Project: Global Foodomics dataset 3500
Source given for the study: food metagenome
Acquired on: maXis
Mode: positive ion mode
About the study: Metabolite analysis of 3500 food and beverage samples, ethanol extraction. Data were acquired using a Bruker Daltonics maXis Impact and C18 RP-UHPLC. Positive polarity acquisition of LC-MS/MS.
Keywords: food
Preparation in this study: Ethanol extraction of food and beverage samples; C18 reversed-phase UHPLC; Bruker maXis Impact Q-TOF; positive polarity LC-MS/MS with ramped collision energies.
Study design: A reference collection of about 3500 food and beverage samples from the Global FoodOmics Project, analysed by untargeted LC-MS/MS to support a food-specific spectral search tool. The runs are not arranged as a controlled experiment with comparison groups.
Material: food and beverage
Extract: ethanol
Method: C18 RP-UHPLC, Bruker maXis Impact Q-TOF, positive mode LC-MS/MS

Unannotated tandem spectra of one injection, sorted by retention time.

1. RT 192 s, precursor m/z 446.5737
mz_values: [142.122, 129.102, 170.058, 86.096, 110.071, 159.090, 185.164, 84.080, 84.043, 185.089, 136.075, 130.065, 160.095, 226.157, 133.061, 171.064, 225.169, 243.109, 70.065, 111.089, 116.071, 102.053]
intensity_values: [100, 49, 21, 16, 15, 15, 13, 13, 10, 9, 9, 9, 8, 8, 8, 8, 8, 7, 7, 6, 6, 6]

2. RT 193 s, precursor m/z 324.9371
mz_values: [110.071, 129.102, 231.123, 84.080, 70.065, 84.044, 183.149, 86.096, 176.118, 112.086, 195.115, 116.069, 72.080, 147.114, 83.060, 156.075, 130.104, 211.143, 232.126, 167.118, 221.138, 251.155]
intensity_values: [100, 65, 36, 36, 25, 22, 20, 17, 15, 11, 9, 8, 8, 8, 8, 8, 7, 7, 7, 7, 7, 7]

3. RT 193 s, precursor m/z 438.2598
mz_values: [129.102, 244.165, 226.154, 84.080, 147.112, 70.065, 72.081, 130.086, 130.104, 325.224, 245.167, 157.096, 104.052, 228.169, 183.149, 240.134]
intensity_values: [100, 30, 19, 18, 11, 11, 9, 7, 7, 6, 5, 5, 5, 4, 4, 4]

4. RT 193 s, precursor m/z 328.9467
mz_values: [129.101, 84.080, 70.065, 72.081, 244.165, 130.085, 147.112, 226.153, 130.104, 183.148, 167.117, 157.096, 325.222, 240.133, 195.113, 228.169]
intensity_values: [100, 30, 21, 19, 15, 15, 13, 12, 7, 6, 5, 5, 5, 4, 4, 4]

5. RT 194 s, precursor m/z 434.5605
mz_values: [129.102, 226.154, 244.166, 84.081, 127.086, 130.065, 147.112, 70.064, 159.092, 72.081, 284.138, 130.104, 183.149, 104.052, 130.085, 84.045, 157.097, 240.136, 231.122, 256.149, 125.069, 167.119]
intensity_values: [100, 35, 18, 18, 17, 15, 13, 12, 12, 9, 9, 9, 8, 8, 7, 7, 6, 6, 6, 6, 6, 5]

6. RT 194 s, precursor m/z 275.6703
mz_values: [136.075, 239.150, 185.103, 112.086, 119.048, 91.054, 70.065, 197.128, 180.101, 72.081, 256.176, 240.152, 137.078, 86.096, 115.086, 143.081, 138.065, 157.108, 233.128, 175.118, 140.081, 169.132]
intensity_values: [100, 72, 24, 22, 18, 17, 13, 13, 13, 11, 9, 9, 9, 8, 8, 6, 6, 5, 5, 5, 5, 5]

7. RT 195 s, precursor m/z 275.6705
mz_values: [136.075, 239.150, 112.086, 185.103, 91.054, 119.048, 70.065, 72.081, 180.101, 197.128, 86.096, 115.086, 137.078, 240.152, 143.081, 256.176, 138.065, 233.128, 169.133, 140.081, 175.118, 188.106]
intensity_values: [100, 66, 25, 23, 21, 21, 20, 15, 13, 12, 10, 9, 8, 8, 8, 7, 6, 5, 5, 5, 5, 4]

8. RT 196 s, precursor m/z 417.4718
mz_values: [231.124, 110.071, 230.112, 239.149, 213.086, 70.065, 129.101, 84.081, 183.149, 252.109, 256.176, 325.187, 176.116, 249.135, 266.125, 266.160, 185.099, 133.061, 199.108, 232.125, 235.082, 72.081]
intensity_values: [100, 77, 47, 41, 31, 30, 19, 17, 16, 16, 14, 13, 13, 12, 12, 11, 11, 10, 9, 9, 9, 8]

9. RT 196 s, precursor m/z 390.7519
mz_values: [372.224, 226.118, 169.133, 258.145, 185.164, 257.160, 86.096, 198.123, 115.086, 129.101, 70.065, 275.171, 72.080, 337.187, 373.226, 197.128, 239.149, 147.112, 130.086, 240.133, 84.080, 129.065]
intensity_values: [100, 69, 62, 58, 50, 42, 37, 32, 30, 29, 25, 23, 22, 21, 19, 14, 13, 12, 12, 11, 9, 8]

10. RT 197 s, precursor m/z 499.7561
mz_values: [251.149, 245.128, 166.059, 217.132, 110.070, 234.124, 316.166, 228.134, 217.082, 223.155, 444.224, 101.070, 216.097, 84.044, 106.049, 333.191, 86.096, 200.101, 178.133, 129.101, 70.065, 263.113]
intensity_values: [100, 73, 72, 66, 53, 50, 49, 47, 44, 43, 37, 35, 31, 30, 28, 25, 21, 20, 20, 19, 19, 19]

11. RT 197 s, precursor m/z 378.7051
mz_values: [110.071, 129.102, 263.138, 166.061, 84.080, 251.149, 70.065, 234.124, 209.091, 223.154, 226.119, 120.080, 176.117, 224.175, 235.120, 184.107, 86.096, 178.133, 264.143, 88.039, 139.086, 111.073]
intensity_values: [100, 64, 48, 35, 29, 24, 23, 21, 16, 15, 14, 13, 12, 12, 12, 11, 10, 9, 8, 8, 8, 7]

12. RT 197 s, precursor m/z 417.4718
mz_values: [272.135, 231.123, 315.177, 403.176, 110.071, 375.179, 70.065, 200.102, 213.086, 230.113, 84.044, 101.070, 183.147, 227.112, 112.086, 255.106, 129.102, 183.123, 273.136, 201.086, 266.159, 84.080]
intensity_values: [100, 51, 47, 46, 38, 38, 28, 27, 22, 22, 19, 17, 17, 15, 13, 13, 13, 13, 12, 11, 9, 9]

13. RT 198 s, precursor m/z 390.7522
mz_values: [372.223, 226.117, 258.144, 169.132, 185.164, 129.101, 86.096, 257.160, 198.123, 115.086, 70.065, 275.171, 337.188, 72.080, 197.127, 240.135, 239.149, 373.227, 147.111, 259.148, 130.086, 129.065]
intensity_values: [100, 71, 67, 59, 52, 45, 42, 41, 37, 37, 30, 29, 28, 19, 18, 14, 14, 12, 12, 11, 11, 10]

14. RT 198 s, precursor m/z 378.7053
mz_values: [243.087, 129.101, 208.107, 377.145, 258.144, 372.223, 226.118, 110.070, 70.065, 172.086, 257.159, 181.095, 180.112, 209.092, 84.080, 86.096, 115.086, 244.090, 198.124, 263.139, 337.189, 169.132]
intensity_values: [100, 53, 36, 30, 24, 24, 23, 20, 20, 19, 18, 18, 17, 16, 16, 15, 13, 13, 13, 11, 10, 8]

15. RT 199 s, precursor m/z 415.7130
mz_values: [272.135, 110.070, 231.124, 315.177, 70.065, 129.101, 403.175, 230.113, 84.080, 86.096, 120.080, 213.089, 183.146, 375.178, 200.147, 266.160, 232.125, 157.133, 252.108, 266.124, 325.185, 227.106]
intensity_values: [100, 94, 74, 70, 63, 61, 55, 44, 38, 33, 29, 25, 22, 20, 18, 18, 18, 18, 17, 16, 16, 16]

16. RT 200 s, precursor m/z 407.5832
mz_values: [129.101, 226.154, 372.224, 258.145, 226.117, 105.065, 257.161, 216.097, 115.086, 70.065, 325.223, 198.123, 84.080, 169.133, 337.187, 275.171, 181.060, 86.096, 254.149, 147.112, 164.034, 256.166]
intensity_values: [100, 83, 74, 53, 51, 40, 32, 32, 31, 29, 29, 28, 27, 24, 22, 19, 16, 15, 13, 13, 12, 12]

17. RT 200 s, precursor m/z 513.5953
mz_values: [213.123, 171.148, 230.113, 199.144, 214.125, 110.070, 116.070, 70.065, 213.087, 200.146, 227.101, 72.081, 392.696]
intensity_values: [100, 26, 24, 23, 19, 14, 12, 10, 8, 7, 6, 5, 4]

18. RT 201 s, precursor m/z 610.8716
mz_values: [372.224, 226.155, 129.101, 226.117, 216.097, 610.871, 105.065, 568.344, 503.327, 325.221, 438.307, 503.826, 373.226, 116.069, 275.171, 369.250, 337.188, 181.060, 115.086, 198.123, 227.171, 257.157]
intensity_values: [100, 61, 45, 44, 44, 44, 35, 27, 26, 23, 22, 20, 20, 16, 15, 15, 15, 13, 12, 12, 12, 11]

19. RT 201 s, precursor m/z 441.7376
mz_values: [299.135, 212.102, 281.124, 133.060, 412.218, 394.207, 70.065, 384.224, 86.096, 226.118, 211.145, 115.086, 183.148, 184.108, 202.082, 282.127, 271.139, 167.082, 395.210, 101.071, 84.044, 341.143]
intensity_values: [100, 93, 91, 62, 53, 51, 37, 29, 22, 21, 18, 17, 17, 16, 16, 16, 15, 15, 14, 14, 14, 14]

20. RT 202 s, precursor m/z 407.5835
mz_values: [158.117, 129.102, 226.155, 372.222, 258.145, 226.117, 70.065, 204.122, 115.086, 198.122, 86.096, 105.066, 325.223, 257.161, 275.172, 169.133, 231.125, 216.098, 84.080, 110.070, 337.188, 136.074]
intensity_values: [100, 94, 74, 63, 43, 39, 34, 30, 30, 29, 28, 26, 25, 23, 23, 21, 20, 20, 18, 18, 16, 15]

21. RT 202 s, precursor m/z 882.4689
mz_values: [358.172, 882.467, 525.302, 412.218, 226.119, 507.294, 497.307, 359.174, 394.209, 526.309, 299.134, 413.222, 281.123, 498.309, 769.382, 395.210, 508.295, 341.145, 212.104, 384.225, 325.185, 865.440]
intensity_values: [100, 98, 41, 30, 21, 21, 19, 17, 14, 11, 9, 7, 6, 6, 6, 6, 5, 5, 5, 5, 5, 4]

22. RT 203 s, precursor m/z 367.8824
mz_values: [129.101, 226.154, 86.096, 84.081, 189.069, 104.052, 169.132, 325.223, 240.133, 256.164, 228.169, 72.080, 70.065, 161.073, 130.105, 217.135, 231.096, 210.161, 124.112, 357.212, 120.065, 183.148]
intensity_values: [100, 32, 19, 17, 15, 14, 14, 13, 9, 7, 7, 7, 7, 7, 6, 6, 5, 5, 5, 4, 4, 4]

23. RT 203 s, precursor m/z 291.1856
mz_values: [129.102, 86.096, 226.154, 84.080, 147.113, 130.085, 104.052, 72.081, 110.071, 70.066, 246.180, 169.133, 212.139, 189.068, 217.137, 256.164, 183.148, 166.061, 161.073, 120.081, 228.170]
intensity_values: [100, 28, 27, 24, 21, 18, 16, 14, 14, 11, 10, 9, 7, 7, 6, 5, 5, 5, 5, 4, 4]

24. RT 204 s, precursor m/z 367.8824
mz_values: [129.101, 226.154, 86.096, 84.080, 104.052, 169.133, 189.069, 72.081, 325.222, 240.133, 70.065, 130.105, 256.164, 228.169, 161.074, 120.064, 231.096, 124.111, 217.136, 183.148, 210.160]
intensity_values: [100, 26, 25, 20, 14, 12, 11, 11, 9, 8, 8, 7, 6, 6, 6, 5, 5, 4, 4, 4, 4]

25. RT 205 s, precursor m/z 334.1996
mz_values: [129.101, 226.154, 84.080, 86.096, 104.052, 325.222, 276.156, 189.068, 169.133, 72.081, 70.065, 130.105, 256.165, 228.171, 217.136, 161.073, 259.130]
intensity_values: [100, 35, 22, 20, 16, 14, 13, 10, 9, 8, 8, 7, 7, 6, 5, 5, 4]

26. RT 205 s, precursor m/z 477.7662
mz_values: [86.096, 129.101, 70.065, 169.097, 230.113, 217.081, 183.149, 84.080, 226.154, 141.102, 120.065, 110.071, 130.049, 216.097, 211.143, 102.055, 136.039, 231.121, 87.056, 133.059, 323.206, 195.111]
intensity_values: [100, 97, 68, 47, 46, 44, 40, 38, 36, 35, 34, 33, 31, 29, 23, 21, 16, 15, 15, 14, 13, 13]

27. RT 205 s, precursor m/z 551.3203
mz_values: [129.102, 226.155, 217.135, 169.132, 302.153, 244.128, 245.132, 325.227, 86.097, 377.203, 228.167, 481.316, 183.148, 211.145, 453.315, 476.271, 104.051, 260.143, 227.160, 326.224, 256.167, 288.141]
intensity_values: [100, 77, 76, 67, 46, 37, 33, 26, 23, 21, 21, 15, 14, 14, 14, 13, 12, 12, 12, 12, 12, 10]

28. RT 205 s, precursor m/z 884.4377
mz_values: [359.156, 526.286, 326.170, 884.442, 227.102, 684.318, 427.217, 360.158, 498.289, 212.102, 685.324, 413.203, 342.127, 527.293, 458.224, 298.177, 199.106, 262.103, 508.280, 314.132, 327.173]
intensity_values: [100, 34, 31, 25, 23, 23, 14, 14, 11, 10, 9, 9, 8, 8, 7, 7, 6, 6, 5, 5, 4]

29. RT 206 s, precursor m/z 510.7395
mz_values: [116.070, 213.123, 110.070, 159.091, 455.186, 266.124, 70.065, 226.117, 155.092, 170.060, 269.105, 101.071, 323.172, 171.149, 397.166, 132.080, 227.102, 84.044, 115.086, 472.214, 199.144, 456.187]
intensity_values: [100, 88, 85, 71, 69, 56, 49, 46, 39, 34, 29, 27, 26, 25, 22, 22, 21, 19, 19, 19, 19, 18]

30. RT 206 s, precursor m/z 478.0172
mz_values: [129.101, 86.096, 70.065, 110.071, 230.113, 183.149, 223.155, 217.081, 226.155, 169.097, 251.153, 141.102, 84.080, 231.123, 213.087, 178.132, 120.066, 216.096, 211.144, 133.060, 130.049, 272.172]
intensity_values: [100, 94, 84, 63, 50, 48, 45, 39, 37, 36, 33, 29, 29, 28, 26, 24, 23, 23, 20, 18, 17, 17]

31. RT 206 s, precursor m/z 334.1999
mz_values: [129.102, 86.096, 226.156, 84.081, 325.223, 104.052, 173.128, 276.154, 72.080, 189.068, 228.171, 256.167, 70.066, 130.103, 161.074, 169.132, 210.158, 183.147, 84.042]
intensity_values: [100, 31, 24, 20, 17, 13, 12, 11, 11, 10, 8, 7, 6, 6, 6, 5, 5, 4, 4]

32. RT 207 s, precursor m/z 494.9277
mz_values: [86.096, 157.132, 129.102, 217.082, 84.081, 84.044, 216.097, 70.065, 244.129, 169.096, 226.153, 245.128, 130.049, 141.102, 217.132, 106.050, 226.118, 110.072, 131.117, 87.055, 199.070, 185.126]
intensity_values: [100, 94, 78, 69, 49, 46, 43, 32, 31, 31, 29, 27, 27, 26, 25, 24, 23, 23, 22, 22, 19, 18]

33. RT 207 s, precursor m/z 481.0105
mz_values: [110.070, 129.101, 230.113, 70.065, 86.096, 223.155, 231.122, 251.150, 133.060, 183.148, 84.080, 217.080, 252.109, 226.156, 227.104, 120.066, 213.086, 169.097, 130.049, 216.098, 72.081, 136.037]
intensity_values: [100, 78, 66, 63, 60, 58, 49, 43, 29, 28, 25, 24, 23, 22, 21, 21, 21, 20, 20, 18, 17, 16]

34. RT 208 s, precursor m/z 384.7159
mz_values: [212.102, 281.124, 299.135, 70.065, 147.076, 244.129, 86.096, 227.102, 130.049, 184.108, 84.044, 120.080, 183.148, 271.140, 167.082, 211.143, 110.070, 282.124, 325.189, 202.081, 101.070, 129.101]
intensity_values: [100, 78, 70, 52, 41, 33, 32, 32, 32, 25, 23, 20, 19, 18, 16, 15, 14, 13, 13, 13, 12, 11]

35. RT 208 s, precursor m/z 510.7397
mz_values: [213.122, 116.070, 199.144, 171.149, 70.065, 110.071, 159.091, 214.124, 455.184, 266.124, 226.118, 227.102, 197.128, 323.172, 155.091, 170.059, 269.108, 129.102, 267.126]
intensity_values: [100, 29, 24, 19, 14, 13, 13, 12, 10, 9, 8, 8, 7, 7, 6, 5, 4, 4, 4]

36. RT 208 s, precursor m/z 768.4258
mz_values: [768.425, 244.128, 525.304, 412.218, 394.208, 507.291, 497.309, 299.134, 526.306, 384.224, 281.124, 212.103, 508.296, 498.311, 211.142, 479.295, 413.219, 395.208, 325.187, 245.132, 655.341, 366.212]
intensity_values: [100, 84, 62, 57, 40, 36, 33, 23, 16, 15, 14, 13, 12, 12, 11, 11, 10, 10, 9, 9, 8, 7]

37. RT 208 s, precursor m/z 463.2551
mz_values: [279.133, 70.065, 280.137, 86.096, 157.132, 129.102, 116.069, 84.080, 110.071, 159.091, 226.155, 266.126]
intensity_values: [100, 26, 22, 19, 18, 15, 10, 7, 6, 5, 5, 4]

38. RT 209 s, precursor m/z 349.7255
mz_values: [244.165, 215.138, 86.096, 147.112, 129.102, 130.085, 84.081, 243.133, 70.065, 197.127, 226.154, 102.054, 245.166, 216.141, 110.070, 84.044, 120.080, 170.116, 129.064, 72.081, 209.127, 343.234]
intensity_values: [100, 94, 72, 53, 35, 27, 23, 21, 19, 18, 17, 13, 12, 11, 10, 8, 8, 8, 7, 6, 5, 5]

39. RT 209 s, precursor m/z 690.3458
mz_values: [474.233, 217.122, 456.223, 328.167, 346.176, 690.343, 446.238, 318.165, 475.233, 345.192, 457.229, 245.128, 226.117, 274.155, 302.150, 155.081, 672.335, 428.225, 411.202, 292.129, 385.186, 300.159]
intensity_values: [100, 98, 79, 77, 46, 39, 36, 36, 34, 28, 28, 27, 24, 24, 23, 22, 22, 19, 18, 17, 16, 16]

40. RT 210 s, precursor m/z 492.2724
mz_values: [129.101, 157.133, 86.096, 70.064, 226.154, 141.102, 216.098, 185.163, 169.097, 110.070, 217.083, 84.080, 120.065, 130.049, 120.081, 72.081, 195.112, 126.053, 217.132, 199.071, 84.045, 234.104]
intensity_values: [100, 63, 62, 41, 35, 29, 26, 26, 25, 24, 21, 20, 19, 17, 16, 16, 15, 14, 14, 14, 13, 13]

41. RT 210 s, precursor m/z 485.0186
mz_values: [136.075, 129.102, 133.060, 110.071, 181.097, 390.165, 226.118, 86.096, 240.134, 292.128, 231.124, 70.065, 407.193, 147.042, 235.120, 119.049, 225.097, 91.053, 227.103, 101.071, 84.044, 115.086]
intensity_values: [100, 24, 22, 22, 19, 19, 18, 14, 13, 13, 13, 13, 12, 11, 11, 10, 9, 9, 9, 8, 8, 8]

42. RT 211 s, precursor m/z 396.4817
mz_values: [231.123, 110.071, 129.101, 86.096, 84.081, 132.101, 70.065, 232.127, 72.080, 249.135, 183.148, 266.161, 155.093, 266.124, 176.118, 235.118, 221.138, 227.103, 330.191, 156.076, 249.097, 111.074]
intensity_values: [100, 71, 22, 21, 20, 16, 14, 14, 13, 12, 11, 11, 9, 8, 8, 8, 6, 6, 4, 4, 4, 4]

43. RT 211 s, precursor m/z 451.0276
mz_values: [129.101, 226.155, 400.228, 226.118, 70.065, 115.086, 383.203, 105.066, 84.081, 169.133, 325.224, 198.124, 240.133, 239.149, 86.096, 175.118, 231.123, 353.216, 216.097, 183.149, 254.151, 393.211]
intensity_values: [100, 59, 54, 46, 40, 36, 35, 32, 29, 26, 25, 22, 21, 21, 20, 20, 20, 20, 19, 18, 17, 17]

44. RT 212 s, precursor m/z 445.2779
mz_values: [129.102, 226.154, 372.224, 86.096, 226.118, 258.145, 115.086, 70.065, 337.187, 198.123, 257.160, 84.080, 325.223, 101.070, 169.133, 275.171, 105.065, 373.228, 216.096, 130.086, 173.127, 84.044]
intensity_values: [100, 98, 86, 56, 54, 40, 33, 32, 29, 27, 27, 26, 23, 21, 21, 21, 19, 18, 16, 13, 13, 11]

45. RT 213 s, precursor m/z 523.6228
mz_values: [231.123, 110.071, 132.101, 266.160, 86.096, 129.102, 227.102, 232.126, 462.246, 252.109, 231.170, 84.080, 72.081, 434.252, 325.186, 224.113, 199.106, 183.149, 266.124, 479.274, 70.065, 249.133]
intensity_values: [100, 48, 31, 26, 22, 18, 18, 16, 14, 14, 12, 12, 11, 11, 11, 10, 9, 9, 9, 9, 8, 8]

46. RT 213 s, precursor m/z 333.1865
mz_values: [110.070, 129.102, 86.096, 120.080, 263.137, 70.065, 84.081, 176.117, 239.150, 84.044, 226.118, 181.060, 166.061, 235.119, 178.134, 264.138, 116.070, 173.130, 198.087, 242.122, 221.138, 251.147]
intensity_values: [100, 64, 37, 33, 28, 28, 26, 25, 20, 18, 15, 13, 13, 10, 10, 10, 10, 9, 9, 8, 8, 8]

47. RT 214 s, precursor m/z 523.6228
mz_values: [231.123, 110.071, 266.161, 86.096, 132.101, 129.102, 227.102, 84.080, 232.126, 72.080, 70.064, 252.110, 183.149, 199.106, 249.135, 325.187, 231.170, 434.249, 462.245, 211.143, 393.189, 185.091]
intensity_values: [100, 60, 29, 26, 26, 23, 20, 19, 17, 13, 13, 13, 10, 10, 10, 10, 9, 9, 9, 8, 8, 8]

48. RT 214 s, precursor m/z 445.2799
mz_values: [129.102, 226.119, 372.224, 84.081, 226.155, 244.130, 181.133, 70.065, 183.148, 198.123, 115.086, 341.255, 147.076, 258.144, 86.096, 197.164, 169.133, 211.144, 337.188, 130.049, 210.159, 438.308]
intensity_values: [100, 57, 53, 51, 45, 41, 40, 39, 38, 36, 35, 33, 26, 23, 22, 22, 21, 21, 19, 19, 19, 19]

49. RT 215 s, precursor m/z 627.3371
mz_values: [171.148, 624.035, 200.102, 201.086, 363.173, 218.111, 199.143, 528.269, 483.746, 497.250, 249.126, 480.220, 183.149, 428.247, 363.674, 625.035, 101.071, 528.769, 600.294, 72.080, 419.716, 484.246]
intensity_values: [100, 83, 53, 44, 37, 33, 27, 27, 22, 22, 19, 17, 16, 15, 14, 14, 14, 14, 14, 13, 13, 11]

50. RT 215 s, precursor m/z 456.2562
mz_values: [110.071, 86.096, 70.065, 231.124, 132.101, 169.132, 72.081, 129.101, 226.118, 183.148, 400.231, 185.163, 383.204, 115.086, 251.156, 226.155, 227.104, 84.044, 252.108, 187.144, 254.160, 240.136]
intensity_values: [100, 67, 55, 50, 46, 44, 42, 40, 39, 35, 31, 28, 27, 26, 25, 23, 23, 22, 22, 21, 20, 19]

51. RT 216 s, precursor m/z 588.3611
mz_values: [244.129, 169.133, 524.318, 425.250, 185.164, 226.118, 354.213, 197.128, 384.223, 147.076, 213.158, 525.322, 198.125, 70.065, 407.239, 86.096, 384.724, 245.130, 310.211, 496.324, 356.193, 426.253]
intensity_values: [100, 92, 69, 46, 46, 45, 40, 37, 31, 25, 23, 19, 17, 17, 14, 14, 14, 13, 13, 12, 11, 9]

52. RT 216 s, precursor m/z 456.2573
mz_values: [110.071, 86.096, 70.065, 231.123, 132.101, 183.149, 129.102, 72.081, 251.155, 157.106, 227.102, 169.133, 226.154, 382.254, 101.070, 84.080, 252.109, 226.117, 266.125, 254.159, 199.107, 155.093]
intensity_values: [100, 78, 65, 55, 52, 39, 38, 34, 31, 25, 25, 24, 24, 23, 23, 23, 23, 22, 20, 19, 19, 17]

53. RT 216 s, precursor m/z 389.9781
mz_values: [129.102, 226.155, 231.122, 86.096, 110.070, 84.080, 70.065, 244.164, 104.052, 147.112, 169.133, 72.081, 183.149, 325.225, 130.086, 227.102, 240.133, 130.105, 189.069, 217.133, 256.165, 232.123]
intensity_values: [100, 34, 34, 34, 32, 31, 26, 26, 20, 17, 17, 14, 14, 11, 9, 8, 8, 8, 8, 8, 7, 7]

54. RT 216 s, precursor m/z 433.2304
mz_values: [129.102, 203.121, 158.099, 110.071, 226.155, 231.123, 120.081, 389.219, 136.075, 263.138, 70.065, 116.069, 84.081, 279.134, 104.053, 217.132, 176.117, 266.160, 320.160, 155.092, 186.127, 86.096]
intensity_values: [100, 59, 58, 55, 42, 36, 36, 32, 30, 29, 26, 24, 23, 19, 17, 14, 13, 12, 11, 11, 11, 9]

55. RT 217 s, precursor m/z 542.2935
mz_values: [201.123, 428.239, 244.129, 175.119, 183.112, 70.065, 428.738, 212.102, 244.092, 515.333, 147.075, 226.156, 358.136, 216.097, 129.102, 102.055, 341.149, 167.081, 288.202, 86.095, 156.102, 138.091]
intensity_values: [100, 55, 37, 32, 28, 26, 24, 21, 18, 18, 18, 14, 13, 13, 12, 12, 12, 12, 11, 10, 10, 10]

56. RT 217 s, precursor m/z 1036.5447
mz_values: [1036.544, 358.172, 679.378, 769.385, 680.381, 412.220, 661.367, 651.384, 770.388, 359.175, 299.135, 662.358, 226.118, 394.209, 212.102, 471.256, 566.295, 469.240, 281.125, 1019.518, 652.388, 384.225]
intensity_values: [100, 43, 34, 22, 12, 8, 8, 8, 8, 8, 7, 7, 6, 6, 5, 4, 4, 3, 3, 3, 3, 3]

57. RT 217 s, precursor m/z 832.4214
mz_values: [317.146, 832.421, 516.282, 488.287, 212.103, 318.148, 240.170, 584.304, 183.149, 498.272, 517.285, 369.214, 300.119, 341.218, 155.081, 489.290, 268.166, 403.198, 220.093, 527.283, 351.202, 288.133]
intensity_values: [100, 61, 35, 29, 16, 15, 15, 14, 12, 12, 11, 10, 10, 9, 9, 8, 7, 6, 5, 5, 5, 5]

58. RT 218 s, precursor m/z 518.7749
mz_values: [155.081, 299.136, 358.172, 212.103, 226.118, 127.086, 281.124, 341.145, 133.060, 70.065, 115.086, 244.094, 183.149, 86.096, 243.109, 412.219, 279.135, 198.123, 240.170, 261.120, 227.065, 300.136]
intensity_values: [100, 71, 62, 60, 58, 57, 54, 46, 35, 33, 25, 23, 23, 21, 21, 19, 19, 18, 17, 14, 14, 13]

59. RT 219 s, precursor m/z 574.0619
mz_values: [231.124, 110.071, 266.162, 428.237, 227.103, 129.102, 175.118, 212.102, 244.092, 70.065, 515.332, 199.108, 341.144, 428.740, 232.127, 167.081, 183.149, 226.156, 462.246, 84.081, 556.800, 86.097]
intensity_values: [100, 54, 43, 32, 32, 31, 31, 29, 22, 21, 18, 17, 15, 15, 14, 14, 14, 14, 13, 12, 12, 12]

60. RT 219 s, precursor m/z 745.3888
mz_values: [230.113, 745.389, 516.282, 488.287, 240.170, 183.149, 498.272, 231.115, 341.219, 155.081, 517.285, 369.213, 489.290, 497.273, 268.166, 403.198, 120.080, 288.134, 317.186, 256.129, 471.263, 470.278]
intensity_values: [100, 40, 39, 35, 19, 18, 15, 14, 13, 13, 12, 11, 11, 11, 9, 8, 7, 7, 5, 5, 5, 5]

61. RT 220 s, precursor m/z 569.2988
mz_values: [358.172, 226.118, 183.149, 299.135, 341.146, 212.103, 256.129, 281.125, 341.218, 133.060, 70.065, 243.109, 244.093, 198.123, 115.086, 261.119, 412.219, 394.208, 359.175, 155.081, 384.225, 227.066]
intensity_values: [100, 84, 82, 61, 52, 49, 46, 38, 36, 31, 28, 28, 26, 22, 20, 19, 17, 17, 16, 14, 14, 13]

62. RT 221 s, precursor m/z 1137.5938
mz_values: [1137.593, 780.426, 769.385, 358.173, 781.429, 762.417, 770.388, 763.412, 412.219, 341.219, 394.209, 752.430, 359.175, 299.135, 1120.573, 471.255, 369.215, 513.269, 782.434, 580.310, 226.119, 667.344]
intensity_values: [100, 38, 26, 25, 14, 12, 11, 7, 6, 6, 5, 5, 4, 4, 4, 4, 4, 4, 4, 3, 3, 3]

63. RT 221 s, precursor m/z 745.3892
mz_values: [230.113, 488.287, 745.388, 516.282, 183.149, 240.170, 155.081, 341.219, 231.116, 498.272, 369.213, 517.285, 489.290, 497.271, 403.197, 268.165, 288.133, 256.128, 120.080, 317.187, 470.276, 240.097]
intensity_values: [100, 35, 35, 35, 19, 19, 16, 14, 14, 13, 12, 11, 9, 9, 8, 8, 7, 6, 6, 6, 5, 5]
